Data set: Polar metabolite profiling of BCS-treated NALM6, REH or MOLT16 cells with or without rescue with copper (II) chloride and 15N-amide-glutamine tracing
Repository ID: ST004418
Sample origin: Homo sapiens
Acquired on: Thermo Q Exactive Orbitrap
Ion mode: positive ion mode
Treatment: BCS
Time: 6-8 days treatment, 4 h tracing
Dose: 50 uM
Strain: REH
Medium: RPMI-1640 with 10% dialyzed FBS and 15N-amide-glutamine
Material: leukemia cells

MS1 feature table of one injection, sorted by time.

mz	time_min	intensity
237.108	9.75	2.8e5
138.055	9.75	2.2e5
197.092	9.75	2.0e5
285.069	9.75	1.6e5
71.073	9.75	1.5e5
184.102	9.75	1.5e5
710.112	9.77	4.6e5
263.054	9.77	2.8e5
247.139	9.77	2.2e5
309.226	9.77	1.7e5
158.165	9.77	1.4e5
279.090	9.77	1.1e5
184.057	9.80	2.3e5
461.358	9.80	2.0e5
691.133	9.80	1.9e5
155.082	9.80	1.8e5
164.081	9.80	1.6e5
123.100	9.80	1.2e5
146.980	9.80	1.2e5
136.060	9.82	7.1e5
345.104	9.82	6.0e5
280.101	9.82	4.0e5
837.141	9.82	3.6e5
262.091	9.82	2.5e5
444.378	9.82	2.1e5
184.087	9.82	2.0e5
245.065	9.82	1.2e5
137.071	9.82	1.2e5
150.077	9.82	9.3e4
289.102	9.84	2.5e5
721.503	9.84	2.4e5
159.076	9.84	1.9e5
92.046	9.84	1.8e5
150.128	9.84	1.6e5
184.091	9.84	1.6e5
378.067	9.84	1.5e5
407.080	9.84	1.4e5
116.034	9.84	1.3e5
232.042	9.84	1.0e5
132.102	9.84	9.2e4
376.097	9.87	4.9e5
584.144	9.87	3.0e5
530.054	9.87	2.2e5
309.078	9.87	1.6e5
184.009	9.87	1.6e5
184.098	9.87	1.3e5
173.092	9.87	1.2e5
208.082	9.87	1.1e5
437.091	9.89	5.0e5
376.025	9.89	4.2e5
560.076	9.89	3.3e5
84.043	9.89	2.7e5
311.050	9.89	2.1e5
504.768	9.89	1.8e5
136.112	9.89	1.7e5
430.090	9.89	1.6e5
244.081	9.89	1.5e5
359.107	9.89	1.5e5
442.036	9.89	1.4e5
188.103	9.89	1.4e5
295.084	9.89	1.3e5
382.144	9.89	1.3e5
172.141	9.89	9.7e4
454.118	9.92	6.0e5
336.139	9.92	4.1e5
543.027	9.92	3.2e5
214.048	9.92	2.8e5
250.998	9.92	2.5e5
126.266	9.92	2.4e5
356.085	9.92	2.2e5
340.987	9.92	2.2e5
130.055	9.92	1.9e5
177.033	9.92	1.9e5
760.577	9.92	1.8e5
199.144	9.92	1.7e5
367.003	9.92	1.6e5
243.060	9.92	1.6e5
229.957	9.92	9.8e4
214.071	9.94	7.0e5
320.072	9.94	4.8e5
310.112	9.94	3.8e5
155.011	9.94	3.8e5
279.081	9.94	2.5e5
72.044	9.94	2.4e5
272.998	9.94	2.4e5
981.138	9.97	7.8e5
677.076	9.97	5.5e5
180.066	9.97	5.5e5
166.061	9.97	4.7e5
367.015	9.97	3.3e5
413.064	9.97	3.0e5
276.089	9.97	2.9e5
315.080	9.97	1.5e5
441.059	9.97	1.5e5
150.055	9.97	1.3e5
75.100	9.97	1.2e5
663.452	9.97	1.1e5
457.302	9.97	1.0e5
190.047	9.99	6.2e5
397.068	9.99	4.5e5
